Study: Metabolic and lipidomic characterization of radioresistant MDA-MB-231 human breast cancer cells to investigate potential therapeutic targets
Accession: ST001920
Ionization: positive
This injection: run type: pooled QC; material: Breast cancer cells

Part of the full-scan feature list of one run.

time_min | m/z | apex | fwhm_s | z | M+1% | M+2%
0.01 | 894.0 | 1.8e4 | 1 | - | - | -
0.01 | 1029.0 | 1.7e4 | 1 | - | - | -
0.01 | 825.6 | 1.5e4 | 7 | - | - | -
0.01 | 608.0 | 2.1e4 | 4 | - | - | -
0.02 | 616.1 | 1.6e4 | 3 | - | - | -
0.02 | 752.4 | 1.6e4 | 2 | - | - | -
0.02 | 720.2 | 3.2e4 | 2 | - | - | -
0.02 | 796.4 | 1.8e4 | 4 | - | - | -
0.02 | 606.7 | 1.5e4 | 3 | - | - | -
0.02 | 562.8 | 2.3e4 | 3 | - | - | -
0.02 | 1070.8 | 2.3e4 | 1 | - | - | -
0.02 | 685.0 | 2.0e4 | 2 | - | - | -
0.02 | 1036.7 | 1.8e4 | 2 | - | - | -
0.02 | 799.8 | 1.7e4 | 2 | - | - | -
0.02 | 748.3 | 1.5e4 | 7 | - | - | -
0.02 | 794.3 | 1.5e4 | 2 | - | - | -
0.02 | 985.6 | 1.5e4 | 1 | - | - | -
0.03 | 1008.8 | 2.4e4 | 2 | - | - | -
0.03 | 838.9 | 1.8e4 | 1 | - | - | -
0.03 | 703.4 | 1.5e4 | 2 | - | - | -
0.03 | 1168.4 | 2.2e4 | 1 | - | - | -
0.03 | 576.9 | 1.6e4 | 3 | - | - | -
0.03 | 775.8 | 1.6e4 | 2 | - | - | -
0.03 | 818.3 | 3.1e4 | 1 | - | - | -
0.03 | 578.2 | 2.1e4 | 1 | - | - | -
0.03 | 584.9 | 1.9e4 | 2 | - | - | -
0.04 | 733.1 | 2.6e4 | 1 | - | - | -
0.04 | 531.9 | 2.0e4 | 1 | - | - | -
0.04 | 532.4 | 2.0e4 | 3 | - | - | -
0.04 | 763.4 | 1.6e4 | 5 | - | - | -
0.04 | 533.1 | 1.5e4 | 3 | - | - | -
0.04 | 823.7 | 1.5e4 | 2 | - | - | -
0.04 | 796.0 | 1.8e4 | 5 | - | - | -
0.04 | 849.3 | 1.5e4 | 3 | - | - | -
0.04 | 806.1 | 1.5e4 | 2 | - | - | -
0.04 | 842.1 | 1.5e4 | 2 | - | - | -
0.04 | 1053.5 | 1.5e4 | 1 | 1 | 75 | -
0.04 | 780.4 | 1.6e4 | 2 | - | - | -
0.05 | 817.8 | 2.5e4 | 9 | - | - | -
0.05 | 1023.6 | 2.0e4 | 1 | - | - | -
0.05 | 785.7 | 3.4e4 | 3 | - | - | -
0.05 | 818.3 | 3.3e4 | 2 | - | - | -
0.05 | 784.6 | 2.8e4 | 2 | - | - | -
0.05 | 821.0 | 1.8e4 | 6 | - | - | -
0.05 | 986.3 | 1.8e4 | 2 | 1 | 49 | -
0.05 | 703.4 | 2.0e4 | 2 | - | - | -
0.05 | 1014.8 | 2.4e4 | 2 | - | - | -
0.05 | 783.5 | 2.0e4 | 7 | - | - | -
0.05 | 1059.9 | 1.7e4 | 2 | - | - | -
0.05 | 985.9 | 1.5e4 | 1 | - | - | -
0.06 | 808.4 | 2.1e4 | 6 | - | - | -
0.06 | 612.7 | 1.9e4 | 10 | - | - | -
0.06 | 775.4 | 1.7e4 | 3 | - | - | -
0.06 | 834.0 | 1.8e4 | 11 | - | - | -
0.06 | 1071.7 | 1.5e4 | 4 | - | - | -
0.06 | 1014.5 | 2.0e4 | 2 | - | - | -
0.06 | 796.0 | 1.9e4 | 16 | - | - | -
0.06 | 1041.9 | 1.7e4 | 8 | - | - | -
0.07 | 686.0 | 1.5e4 | 3 | - | - | -
0.07 | 758.1 | 2.4e4 | 2 | - | - | -
0.07 | 805.0 | 2.2e4 | 1 | - | - | -
0.07 | 508.6 | 1.9e4 | 6 | - | - | -
0.07 | 626.7 | 1.6e4 | 1 | - | - | -
0.07 | 758.4 | 3.1e4 | 9 | - | - | -
0.07 | 609.6 | 2.0e4 | 2 | - | - | -
0.07 | 1035.5 | 1.9e4 | 2 | - | - | -
0.07 | 798.4 | 1.8e4 | 11 | - | - | -
0.07 | 590.7 | 1.7e4 | 10 | - | - | -
0.07 | 734.7 | 2.3e4 | 2 | - | - | -
0.07 | 985.3 | 2.1e4 | 5 | - | - | -
0.07 | 585.1 | 1.7e4 | 6 | - | - | -
0.07 | 1071.7 | 1.7e4 | 7 | - | - | -
0.07 | 680.1 | 1.7e4 | 7 | - | - | -
0.08 | 707.6 | 1.9e4 | 2 | - | - | -
0.08 | 684.0 | 2.0e4 | 4 | - | - | -
0.08 | 774.4 | 2.2e4 | 5 | - | - | -
0.08 | 798.2 | 1.6e4 | 1 | - | - | -
0.08 | 1169.3 | 1.6e4 | 8 | 1 | 71 | -
0.08 | 944.7 | 1.5e4 | 3 | - | - | -
0.08 | 594.0 | 2.3e4 | 3 | - | - | -
0.08 | 1032.6 | 1.7e4 | 6 | - | - | -
0.09 | 718.5 | 1.9e4 | 5 | - | - | -
0.09 | 835.0 | 1.7e4 | 2 | - | - | -
0.09 | 532.4 | 1.7e4 | 1 | - | - | -
0.09 | 744.5 | 1.5e4 | 3 | - | - | -
0.09 | 624.7 | 1.6e4 | 4 | - | - | -
0.09 | 1009.2 | 3.3e4 | 4 | - | - | -
0.09 | 810.0 | 1.6e4 | 2 | - | - | -
0.09 | 617.2 | 1.5e4 | 2 | - | - | -
0.09 | 507.7 | 3.5e4 | 1 | - | - | -
0.09 | 785.6 | 3.1e4 | 8 | - | - | -
0.09 | 607.6 | 1.6e4 | 6 | - | - | -
0.10 | 768.6 | 1.6e4 | 1 | - | - | -
0.10 | 823.3 | 1.6e4 | 6 | 1 | 80 | -
0.10 | 746.1 | 1.7e4 | 4 | - | - | -
0.10 | 480.6 | 1.5e4 | 11 | - | - | -
0.10 | 944.0 | 1.5e4 | 3 | - | - | -
0.10 | 612.8 | 1.7e4 | 6 | - | - | -
0.10 | 1019.6 | 1.5e4 | 2 | - | - | -
0.10 | 684.9 | 1.5e4 | 1 | - | - | -
